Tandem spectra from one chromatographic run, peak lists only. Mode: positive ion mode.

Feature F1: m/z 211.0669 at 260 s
m/z	Height
84.934	0.02
86.065	0.14
87.907	0.01
98.024	0.08
127.040	0.02
153.990	0.01
154.018	0.05
155.094	0.04
168.076	0.02
169.011	0.01
183.081	0.06
190.004	0.01
195.024	0.02
211.067	1.00

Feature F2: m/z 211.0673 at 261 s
m/z	Height
86.066	0.16
87.068	0.02
98.024	0.09
114.049	0.05
123.998	0.02
125.940	0.02
138.075	0.06
141.051	0.02
154.016	0.04
156.017	0.02
178.932	0.02
183.093	0.06
204.991	0.02
211.068	1.00

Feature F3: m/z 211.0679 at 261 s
m/z	Height
74.905	0.02
86.067	0.19
98.942	0.03
114.050	0.05
125.943	0.03
137.876	0.02
149.024	0.02
154.016	0.04
155.098	0.08
157.966	0.02
177.034	0.02
183.085	0.05
186.957	0.02
211.069	1.00

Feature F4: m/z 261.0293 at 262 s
m/z	Height
86.028	0.12
93.037	0.10
96.010	0.13
136.025	0.23
145.030	0.12
155.028	0.09
160.019	0.10
197.057	0.10
207.024	0.14
233.040	0.12
240.008	0.14
249.003	0.19
259.084	0.11
261.028	1.00

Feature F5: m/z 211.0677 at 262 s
m/z	Height
85.006	0.03
86.066	0.14
98.026	0.17
98.951	0.02
114.046	0.04
138.077	0.05
140.001	0.02
150.029	0.02
154.002	0.03
154.020	0.04
155.107	0.04
183.026	0.05
183.079	0.06
211.068	1.00

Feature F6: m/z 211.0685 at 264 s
m/z	Height
83.053	0.03
84.929	0.03
86.067	0.11
98.023	0.03
109.062	0.03
114.049	0.04
138.077	0.05
153.008	0.03
154.018	0.11
155.025	0.02
169.019	0.04
183.082	0.12
185.044	0.03
211.068	1.00

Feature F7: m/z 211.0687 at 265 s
m/z	Height
86.066	0.19
98.026	0.05
114.052	0.11
138.044	0.03
138.077	0.06
139.078	0.03
140.986	0.02
152.099	0.01
154.020	0.03
169.102	0.02
177.089	0.03
183.078	0.06
211.069	1.00

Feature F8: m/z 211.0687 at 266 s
m/z	Height
84.927	0.02
85.009	0.02
86.064	0.12
98.024	0.06
114.051	0.09
138.077	0.04
142.957	0.02
147.063	0.02
155.026	0.02
155.100	0.05
183.082	0.08
194.045	0.04
209.053	0.02
211.067	1.00

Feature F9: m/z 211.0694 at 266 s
m/z	Height
86.065	0.11
87.067	0.02
98.027	0.07
125.021	0.02
126.959	0.02
143.008	0.03
154.018	0.08
155.094	0.02
162.011	0.03
168.076	0.02
180.025	0.03
183.083	0.14
194.049	0.02
211.069	1.00

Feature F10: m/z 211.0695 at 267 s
m/z	Height
86.066	0.18
98.026	0.06
100.040	0.02
110.020	0.01
114.050	0.03
129.931	0.01
138.077	0.05
154.023	0.04
163.032	0.01
183.084	0.06
185.101	0.01
187.051	0.01
194.036	0.02
211.071	1.00

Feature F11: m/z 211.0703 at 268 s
m/z	Height
81.931	0.03
84.923	0.03
86.065	0.14
98.026	0.05
114.052	0.02
125.942	0.02
131.887	0.02
131.944	0.03
138.075	0.04
154.020	0.06
183.086	0.10
184.087	0.04
185.105	0.02
211.070	1.00

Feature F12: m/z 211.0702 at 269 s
m/z	Height
81.004	0.03
86.064	0.05
98.009	0.02
98.025	0.13
99.043	0.02
114.051	0.07
126.034	0.02
138.081	0.06
140.097	0.03
154.024	0.08
155.095	0.06
156.016	0.02
183.087	0.12
211.069	1.00

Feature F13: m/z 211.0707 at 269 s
m/z	Height
84.929	0.04
86.065	0.17
97.066	0.03
98.023	0.09
126.040	0.03
138.079	0.09
154.025	0.07
155.022	0.06
155.100	0.04
183.083	0.06
184.091	0.03
194.046	0.03
194.072	0.03
211.070	1.00

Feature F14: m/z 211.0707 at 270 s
m/z	Height
84.928	0.02
86.065	0.19
98.024	0.12
114.050	0.02
115.037	0.02
138.076	0.05
154.021	0.14
155.024	0.03
155.105	0.02
183.086	0.08
189.899	0.03
193.069	0.03
194.056	0.05
211.069	1.00

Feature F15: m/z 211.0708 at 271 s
m/z	Height
74.897	0.02
86.067	0.15
114.056	0.02
135.004	0.02
138.083	0.04
139.084	0.02
153.993	0.02
154.019	0.05
156.105	0.02
160.935	0.02
168.099	0.02
183.086	0.03
185.096	0.02
211.070	1.00

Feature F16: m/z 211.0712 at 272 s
m/z	Height
85.053	0.02
86.066	0.18
97.003	0.03
98.024	0.10
112.990	0.02
114.047	0.02
138.080	0.04
154.023	0.05
155.023	0.03
168.005	0.02
179.065	0.03
183.085	0.06
185.106	0.04
211.071	1.00

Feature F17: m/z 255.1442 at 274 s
m/z	Height
95.049	0.17
115.035	0.16
121.042	0.17
121.060	0.41
125.056	0.30
139.060	0.18
140.066	0.18
149.079	0.26
157.070	0.19
163.093	0.27
195.046	0.25
219.138	1.00
220.138	0.16
238.141	0.15

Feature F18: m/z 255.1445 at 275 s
m/z	Height
83.020	0.31
83.056	0.93
95.054	0.45
97.067	0.63
121.059	0.49
125.052	0.39
125.089	0.33
135.073	0.41
139.062	0.36
149.081	0.46
167.085	0.44
219.135	1.00
220.139	0.31
237.141	0.74

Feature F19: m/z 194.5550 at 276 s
m/z	Height
95.013	0.28
97.955	0.34
98.025	0.30
135.013	0.28
135.065	0.24
136.053	0.29
138.954	0.28
150.006	0.23
151.050	0.31
154.022	1.00
167.061	0.19
172.911	0.23
178.941	0.24
188.893	0.24

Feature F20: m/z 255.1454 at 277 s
m/z	Height
81.041	0.48
83.055	0.49
85.071	0.30
97.031	0.22
109.063	0.45
111.079	0.22
125.051	0.30
135.071	0.68
139.063	0.39
149.081	0.27
163.093	0.32
167.086	0.29
219.135	1.00
237.137	0.45

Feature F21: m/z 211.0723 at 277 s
m/z	Height
84.928	0.03
86.067	0.11
98.027	0.05
114.051	0.05
121.027	0.02
127.041	0.02
138.078	0.03
154.019	0.08
183.068	0.03
183.088	0.03
184.089	0.03
191.982	0.02
192.000	0.02
211.072	1.00

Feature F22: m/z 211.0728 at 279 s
m/z	Height
79.027	0.03
86.067	0.22
87.069	0.04
98.027	0.08
114.050	0.06
125.037	0.03
150.021	0.03
153.011	0.02
154.023	0.10
155.109	0.03
157.043	0.05
168.941	0.03
183.088	0.05
211.072	1.00

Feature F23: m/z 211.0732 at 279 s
m/z	Height
86.068	0.09
87.066	0.05
98.028	0.06
127.041	0.06
138.080	0.03
149.893	0.03
153.013	0.06
154.022	0.07
155.103	0.06
183.083	0.12
190.001	0.02
194.066	0.02
196.971	0.02
211.073	1.00

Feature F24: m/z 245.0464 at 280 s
m/z	Height
86.070	0.09
101.030	0.10
120.040	0.22
125.995	0.08
142.957	0.08
154.017	0.10
157.020	0.09
180.973	0.09
193.940	0.12
197.056	0.07
212.073	0.12
217.058	0.11
224.982	0.07
245.045	1.00

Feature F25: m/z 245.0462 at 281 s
m/z	Height
85.071	0.11
91.024	0.14
103.030	0.13
106.051	0.11
120.040	0.48
121.033	0.13
124.043	0.17
154.021	0.21
180.115	0.09
181.043	0.20
184.030	0.09
200.939	0.12
217.063	0.12
245.048	1.00

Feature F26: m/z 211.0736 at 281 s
m/z	Height
84.929	0.08
86.066	0.15
98.027	0.15
110.026	0.02
114.051	0.04
124.984	0.02
138.083	0.07
163.956	0.03
166.072	0.02
169.017	0.02
169.050	0.03
183.088	0.04
195.055	0.03
211.075	1.00

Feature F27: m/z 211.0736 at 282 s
m/z	Height
86.067	0.17
87.070	0.01
98.024	0.04
98.060	0.02
99.942	0.02
111.081	0.02
126.954	0.02
138.083	0.03
154.019	0.04
155.103	0.03
182.055	0.03
183.088	0.03
209.056	0.02
211.074	1.00

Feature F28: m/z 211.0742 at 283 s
m/z	Height
86.068	0.10
97.960	0.03
98.028	0.14
114.051	0.04
127.046	0.02
154.019	0.04
167.098	0.03
169.021	0.02
175.019	0.03
183.089	0.04
184.090	0.03
188.994	0.03
195.013	0.02
211.075	1.00

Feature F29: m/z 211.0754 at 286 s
m/z	Height
86.068	0.14
98.027	0.06
114.055	0.03
115.056	0.03
125.943	0.02
141.970	0.03
153.015	0.05
166.072	0.03
167.105	0.04
183.087	0.05
191.987	0.03
193.915	0.02
194.018	0.02
211.075	1.00

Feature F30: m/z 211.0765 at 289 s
m/z	Height
86.068	0.23
87.069	0.03
98.028	0.17
114.054	0.08
121.994	0.03
125.032	0.03
138.080	0.05
145.951	0.03
154.028	0.06
156.106	0.04
168.095	0.03
183.091	0.08
189.024	0.03
211.078	1.00

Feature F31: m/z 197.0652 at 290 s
m/z	Height
74.884	0.03
111.029	0.04
111.073	0.03
115.920	0.05
120.042	0.03
124.069	0.10
126.930	0.04
154.025	0.05
156.912	0.04
162.057	0.03
168.041	0.07
169.075	0.09
185.021	0.06
197.066	1.00

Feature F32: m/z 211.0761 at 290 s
m/z	Height
84.932	0.03
86.069	0.12
93.014	0.03
98.029	0.06
135.072	0.04
138.083	0.05
154.020	0.04
155.104	0.05
166.069	0.06
170.066	0.04
183.089	0.10
188.943	0.03
195.058	0.02
211.078	1.00

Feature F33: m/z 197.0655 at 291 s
m/z	Height
84.045	0.04
98.011	0.03
98.030	0.05
126.086	0.03
135.997	0.03
138.037	0.03
154.023	0.06
156.920	0.03
167.096	0.04
169.079	0.15
173.000	0.07
174.919	0.04
176.026	0.04
197.065	1.00

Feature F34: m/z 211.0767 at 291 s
m/z	Height
86.068	0.13
98.029	0.22
102.912	0.04
114.051	0.07
127.041	0.04
138.082	0.04
154.025	0.09
155.096	0.03
157.981	0.04
178.962	0.05
183.089	0.09
184.095	0.05
195.944	0.03
211.076	1.00

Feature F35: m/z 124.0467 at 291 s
m/z	Height
84.932	0.26
94.014	0.11
96.049	0.05
106.043	0.17
124.046	1.00

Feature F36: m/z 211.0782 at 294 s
m/z	Height
83.060	0.02
86.068	0.13
98.028	0.07
114.053	0.03
127.042	0.03
138.086	0.04
139.084	0.03
153.024	0.02
155.106	0.05
181.003	0.02
183.085	0.04
184.092	0.03
209.072	0.02
211.076	1.00

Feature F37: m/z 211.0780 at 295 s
m/z	Height
86.068	0.20
98.020	0.04
113.035	0.03
125.030	0.03
138.079	0.03
145.014	0.04
153.060	0.03
154.028	0.13
155.106	0.05
176.959	0.03
183.093	0.07
185.108	0.03
189.958	0.05
211.076	1.00

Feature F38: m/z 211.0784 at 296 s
m/z	Height
84.932	0.01
86.069	0.18
98.029	0.18
125.032	0.02
138.097	0.03
148.896	0.01
153.019	0.02
154.031	0.03
155.101	0.01
183.096	0.05
188.000	0.01
191.884	0.02
195.017	0.02
211.078	1.00

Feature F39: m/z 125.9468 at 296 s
m/z	Height
84.934	1.00
102.938	0.17
108.002	0.08

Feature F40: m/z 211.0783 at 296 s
m/z	Height
86.068	0.09
98.030	0.17
113.016	0.02
114.054	0.10
129.062	0.02
138.083	0.03
138.961	0.02
154.034	0.02
155.108	0.06
165.080	0.02
170.901	0.02
183.094	0.07
203.034	0.02
211.079	1.00

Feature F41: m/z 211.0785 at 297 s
m/z	Height
86.067	0.11
87.071	0.07
98.029	0.08
98.944	0.04
114.058	0.04
125.942	0.03
138.083	0.04
148.916	0.03
154.025	0.08
183.093	0.09
188.934	0.03
192.052	0.04
207.850	0.03
211.079	1.00

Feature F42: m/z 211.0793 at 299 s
m/z	Height
81.042	0.01
86.069	0.20
87.072	0.02
98.030	0.09
114.054	0.02
125.947	0.02
140.097	0.02
154.034	0.02
154.999	0.01
155.108	0.03
182.948	0.02
183.094	0.07
184.954	0.01
211.079	1.00

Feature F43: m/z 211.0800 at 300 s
m/z	Height
86.069	0.14
87.076	0.06
87.954	0.03
98.029	0.03
114.057	0.02
118.954	0.02
125.950	0.02
139.996	0.02
141.017	0.02
158.991	0.02
183.027	0.02
183.093	0.03
184.101	0.02
211.080	1.00

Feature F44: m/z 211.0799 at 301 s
m/z	Height
86.070	0.20
98.032	0.04
99.032	0.03
114.056	0.03
125.943	0.02
138.088	0.02
140.904	0.01
154.026	0.05
165.047	0.02
166.070	0.02
180.020	0.01
183.093	0.03
194.062	0.02
211.080	1.00

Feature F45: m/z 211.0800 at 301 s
m/z	Height
80.922	0.02
86.071	0.12
98.031	0.12
114.056	0.03
138.084	0.05
148.848	0.02
152.986	0.02
153.020	0.02
154.027	0.07
154.074	0.02
183.095	0.06
190.961	0.02
198.024	0.02
211.081	1.00

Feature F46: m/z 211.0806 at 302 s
m/z	Height
86.070	0.18
98.013	0.03
98.031	0.08
114.057	0.04
138.086	0.03
146.022	0.04
153.019	0.05
154.027	0.09
155.106	0.04
169.030	0.03
183.095	0.08
187.891	0.03
194.055	0.03
211.081	1.00

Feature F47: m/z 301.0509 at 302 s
m/z	Height
115.047	0.79
147.068	0.76
153.968	0.71
162.905	0.76
176.842	0.71
199.005	0.53
200.033	0.68
209.016	0.92
218.942	0.53
223.848	0.55
238.052	0.84
276.026	0.76
284.967	1.00
295.996	0.84

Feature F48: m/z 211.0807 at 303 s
m/z	Height
84.931	0.04
98.029	0.23
114.057	0.16
127.949	0.08
137.059	0.04
146.942	0.04
154.030	0.08
167.997	0.06
180.077	0.06
183.094	0.10
184.092	0.05
192.049	0.05
209.068	0.07
211.082	1.00

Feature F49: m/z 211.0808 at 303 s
m/z	Height
74.902	0.04
83.058	0.03
86.071	0.30
98.027	0.04
137.029	0.03
138.087	0.06
146.997	0.03
153.023	0.03
154.026	0.03
155.035	0.05
155.108	0.04
183.097	0.12
184.105	0.03
211.082	1.00

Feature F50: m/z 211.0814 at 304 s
m/z	Height
86.071	0.12
98.031	0.06
114.055	0.02
138.085	0.01
140.099	0.01
154.027	0.05
155.106	0.02
161.955	0.02
166.995	0.02
183.095	0.07
184.098	0.02
185.115	0.02
186.970	0.02
211.081	1.00

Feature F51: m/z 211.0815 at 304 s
m/z	Height
86.071	0.12
87.071	0.02
114.055	0.02
125.031	0.02
138.085	0.02
141.977	0.04
155.034	0.02
168.085	0.01
169.918	0.02
182.030	0.01
183.094	0.03
184.096	0.01
194.065	0.02
211.081	1.00

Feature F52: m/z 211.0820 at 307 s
m/z	Height
86.070	0.12
98.033	0.06
114.058	0.02
117.924	0.02
124.074	0.02
137.024	0.02
138.064	0.02
138.082	0.03
154.028	0.10
166.075	0.02
168.806	0.02
177.036	0.02
183.103	0.04
211.082	1.00

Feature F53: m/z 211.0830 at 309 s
m/z	Height
86.072	0.21
87.076	0.03
114.056	0.07
119.912	0.02
138.089	0.03
138.105	0.03
153.017	0.04
154.034	0.07
155.037	0.03
155.087	0.04
176.025	0.02
180.951	0.02
183.098	0.04
211.083	1.00

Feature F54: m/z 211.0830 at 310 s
m/z	Height
86.072	0.22
98.031	0.11
113.045	0.03
114.052	0.04
115.066	0.03
138.086	0.10
139.083	0.03
154.034	0.05
155.115	0.04
156.114	0.03
183.094	0.14
184.100	0.06
194.073	0.03
211.084	1.00

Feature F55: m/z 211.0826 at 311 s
m/z	Height
86.069	0.16
97.001	0.02
98.033	0.13
114.060	0.03
134.894	0.02
138.070	0.02
154.026	0.06
156.030	0.02
165.060	0.03
177.005	0.03
183.092	0.08
194.063	0.02
195.090	0.02
211.082	1.00

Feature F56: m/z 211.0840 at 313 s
m/z	Height
86.071	0.16
87.064	0.02
88.978	0.01
98.030	0.05
127.087	0.02
138.089	0.05
138.959	0.02
143.955	0.02
154.031	0.03
170.147	0.02
178.997	0.02
183.096	0.10
184.104	0.06
211.085	1.00

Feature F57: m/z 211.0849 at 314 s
m/z	Height
86.072	0.16
86.108	0.01
98.031	0.07
99.035	0.01
114.063	0.03
123.009	0.01
128.950	0.01
138.084	0.01
140.076	0.01
152.922	0.02
154.028	0.03
183.098	0.05
195.089	0.02
211.085	1.00

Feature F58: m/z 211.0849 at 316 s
m/z	Height
86.072	0.21
97.946	0.02
98.033	0.07
98.957	0.02
125.952	0.06
138.087	0.05
153.023	0.02
154.029	0.13
183.098	0.22
193.069	0.02
194.058	0.03
211.084	1.00

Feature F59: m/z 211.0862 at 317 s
m/z	Height
86.072	0.11
98.032	0.14
114.057	0.04
122.053	0.03
138.087	0.08
140.103	0.05
153.917	0.03
154.029	0.06
155.029	0.03
157.034	0.03
178.938	0.03
183.097	0.04
195.087	0.02
211.085	1.00

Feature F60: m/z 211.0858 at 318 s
m/z	Height
80.922	0.03
86.071	0.18
98.035	0.06
99.035	0.03
114.077	0.04
115.063	0.03
121.031	0.05
138.088	0.08
146.055	0.03
154.031	0.10
155.113	0.03
183.099	0.12
193.142	0.03
211.087	1.00

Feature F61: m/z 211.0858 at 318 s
m/z	Height
80.926	0.03
86.072	0.15
95.025	0.03
98.034	0.05
126.003	0.05
138.088	0.08
140.106	0.03
149.060	0.03
153.047	0.03
156.041	0.03
165.043	0.03
183.098	0.08
204.979	0.03
211.087	1.00

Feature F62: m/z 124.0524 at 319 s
m/z	Height
83.037	0.15
84.023	0.05
84.937	0.07
99.918	0.05
106.055	0.06
108.020	0.05
115.906	0.04
115.929	0.04
116.931	0.04
124.051	1.00

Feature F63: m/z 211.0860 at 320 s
m/z	Height
84.932	0.03
86.073	0.21
98.033	0.15
111.937	0.02
114.059	0.04
127.054	0.02
138.088	0.03
139.090	0.03
154.031	0.02
168.089	0.02
183.098	0.11
187.038	0.02
187.973	0.02
211.086	1.00

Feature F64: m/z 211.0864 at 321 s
m/z	Height
74.910	0.03
85.042	0.03
86.072	0.20
96.052	0.03
98.031	0.11
110.030	0.02
114.068	0.05
125.952	0.03
127.028	0.04
138.079	0.04
154.032	0.05
160.050	0.03
183.097	0.08
211.087	1.00

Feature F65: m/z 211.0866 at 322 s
m/z	Height
84.002	0.03
84.937	0.02
86.073	0.21
87.078	0.02
98.035	0.16
110.983	0.03
123.030	0.02
127.053	0.04
138.078	0.02
157.039	0.02
168.094	0.03
168.128	0.02
188.877	0.02
211.086	1.00

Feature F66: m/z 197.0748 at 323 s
m/z	Height
115.925	0.05
123.047	0.03
125.057	0.02
139.050	0.03
141.110	0.02
153.027	0.04
154.028	0.11
155.020	0.03
156.845	0.04
169.088	0.11
173.925	0.02
197.076	1.00

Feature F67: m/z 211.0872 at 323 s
m/z	Height
82.985	0.04
86.071	0.18
98.033	0.12
114.060	0.05
133.053	0.04
137.035	0.03
138.089	0.09
153.019	0.04
167.112	0.03
179.025	0.04
182.065	0.03
183.100	0.12
185.120	0.04
211.087	1.00

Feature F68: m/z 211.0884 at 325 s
m/z	Height
86.073	0.18
114.057	0.03
138.091	0.01
139.003	0.01
143.961	0.02
153.912	0.01
154.034	0.07
178.061	0.02
183.098	0.08
184.109	0.02
185.019	0.01
185.117	0.02
197.072	0.01
211.088	1.00

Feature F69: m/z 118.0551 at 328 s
m/z	Height
94.917	0.14
118.055	1.00

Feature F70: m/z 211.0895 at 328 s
m/z	Height
86.075	0.20
98.036	0.11
113.043	0.02
114.063	0.02
126.043	0.02
139.095	0.01
152.085	0.01
154.032	0.05
167.111	0.02
178.064	0.02
183.100	0.05
185.063	0.01
202.967	0.02
211.090	1.00

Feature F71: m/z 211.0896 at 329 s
m/z	Height
86.074	0.12
95.039	0.02
98.034	0.12
99.039	0.01
114.061	0.01
138.094	0.04
150.089	0.01
154.042	0.03
166.079	0.01
175.071	0.01
183.109	0.06
185.117	0.02
189.011	0.02
211.090	1.00

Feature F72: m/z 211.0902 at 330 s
m/z	Height
86.076	0.12
87.069	0.02
87.080	0.02
96.053	0.01
98.035	0.06
126.037	0.02
136.077	0.02
138.089	0.02
154.036	0.09
155.101	0.04
183.103	0.07
184.989	0.02
194.070	0.02
211.090	1.00

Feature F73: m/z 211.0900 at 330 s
m/z	Height
74.910	0.04
86.075	0.10
98.033	0.09
99.093	0.06
113.021	0.04
138.096	0.12
141.950	0.06
154.031	0.09
155.114	0.11
165.980	0.07
183.098	0.11
183.121	0.04
192.839	0.03
211.089	1.00

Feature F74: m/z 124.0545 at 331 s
m/z	Height
113.928	0.07
124.055	1.00

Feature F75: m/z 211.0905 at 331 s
m/z	Height
86.076	0.11
98.033	0.08
114.068	0.05
124.032	0.03
127.054	0.04
137.032	0.03
138.088	0.04
140.018	0.03
154.031	0.02
155.112	0.08
156.120	0.04
183.102	0.10
186.983	0.05
211.089	1.00

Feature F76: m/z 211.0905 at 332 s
m/z	Height
83.061	0.02
84.936	0.02
86.076	0.14
98.035	0.08
99.042	0.03
125.038	0.02
137.059	0.02
138.095	0.03
153.914	0.02
154.035	0.06
183.100	0.05
186.940	0.02
196.072	0.02
211.091	1.00

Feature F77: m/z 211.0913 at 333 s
m/z	Height
84.937	0.02
86.038	0.01
86.074	0.11
98.037	0.04
114.065	0.02
140.899	0.02
154.035	0.03
155.045	0.01
155.117	0.02
156.994	0.01
166.085	0.01
183.101	0.04
196.076	0.02
211.091	1.00

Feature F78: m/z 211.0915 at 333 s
m/z	Height
86.075	0.10
98.032	0.13
99.037	0.03
111.066	0.04
124.065	0.03
125.067	0.05
141.057	0.05
154.034	0.06
155.120	0.04
168.072	0.05
169.033	0.05
183.104	0.08
185.035	0.04
211.091	1.00

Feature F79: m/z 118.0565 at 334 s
m/z	Height
93.048	0.10
97.966	0.05
104.910	0.10
118.056	1.00

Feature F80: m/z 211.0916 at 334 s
m/z	Height
86.075	0.32
96.042	0.03
97.041	0.03
98.035	0.12
100.052	0.04
115.064	0.04
128.955	0.03
138.096	0.03
154.033	0.06
169.053	0.03
171.068	0.03
183.100	0.13
192.139	0.02
211.090	1.00

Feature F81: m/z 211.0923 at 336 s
m/z	Height
86.075	0.04
87.076	0.02
98.036	0.09
99.037	0.03
114.064	0.07
138.094	0.08
154.036	0.08
155.042	0.03
155.109	0.03
169.997	0.02
183.104	0.17
194.068	0.04
204.944	0.03
211.093	1.00

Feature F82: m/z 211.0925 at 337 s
m/z	Height
86.076	0.17
98.035	0.03
125.954	0.02
130.967	0.02
150.061	0.02
153.024	0.02
154.036	0.03
155.117	0.05
166.082	0.02
170.862	0.02
175.929	0.02
183.100	0.03
185.104	0.02
211.092	1.00

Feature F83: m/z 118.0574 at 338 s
m/z	Height
76.917	0.13
94.921	0.06
115.996	0.06
118.057	1.00

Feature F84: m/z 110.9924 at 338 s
m/z	Height
78.980	0.40
83.978	0.11
86.984	0.11
87.983	1.00
88.030	0.05
88.981	0.13
92.980	0.10
95.984	0.08
96.985	0.27
97.975	0.18
99.987	0.14
108.992	0.09

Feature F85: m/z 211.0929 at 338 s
m/z	Height
74.911	0.03
86.074	0.14
87.081	0.04
98.035	0.09
138.974	0.02
143.961	0.03
150.089	0.03
153.029	0.02
154.040	0.10
155.113	0.05
183.105	0.10
193.053	0.03
197.082	0.01
211.092	1.00

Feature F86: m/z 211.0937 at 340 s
m/z	Height
86.075	0.20
97.044	0.04
98.035	0.13
99.040	0.05
114.066	0.10
138.095	0.20
152.032	0.03
153.028	0.11
154.040	0.14
155.119	0.03
156.040	0.05
169.062	0.04
183.103	0.10
211.094	1.00

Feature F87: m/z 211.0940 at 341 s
m/z	Height
86.075	0.06
98.034	0.05
100.050	0.04
114.062	0.06
132.996	0.05
138.098	0.06
154.035	0.15
155.134	0.04
156.123	0.04
167.054	0.03
169.072	0.05
175.928	0.03
183.108	0.09
211.093	1.00

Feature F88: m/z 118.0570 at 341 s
m/z	Height
76.913	0.12
118.058	1.00

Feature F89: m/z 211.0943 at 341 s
m/z	Height
86.075	0.12
98.036	0.09
114.061	0.05
123.055	0.03
123.067	0.02
125.042	0.02
138.095	0.02
153.029	0.02
154.043	0.03
155.044	0.03
178.964	0.02
183.104	0.07
184.107	0.02
211.095	1.00

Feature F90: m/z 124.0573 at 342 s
m/z	Height
79.038	0.08
84.939	0.27
99.922	0.06
99.974	0.12
102.945	0.08
116.944	0.06
124.057	1.00

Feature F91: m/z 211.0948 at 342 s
m/z	Height
83.025	0.04
86.075	0.17
98.037	0.21
138.097	0.05
154.037	0.05
155.040	0.05
155.113	0.06
167.109	0.03
183.109	0.07
184.111	0.03
186.941	0.03
196.068	0.03
197.006	0.03
211.094	1.00

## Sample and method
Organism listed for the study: Homo sapiens
Mass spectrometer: maXis
Study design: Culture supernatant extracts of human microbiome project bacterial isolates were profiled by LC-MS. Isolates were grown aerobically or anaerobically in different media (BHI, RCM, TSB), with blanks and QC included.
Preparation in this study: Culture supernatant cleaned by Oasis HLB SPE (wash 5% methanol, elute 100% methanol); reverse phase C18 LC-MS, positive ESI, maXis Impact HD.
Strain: Catabacter hongkongensis AB8 9
Material: culture supernatant
Medium: tryptic soy broth
Method: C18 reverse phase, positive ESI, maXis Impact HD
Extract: SPE, 100% methanol elution
Setting: anaerobic
Project: HMP cultures full set
MassIVE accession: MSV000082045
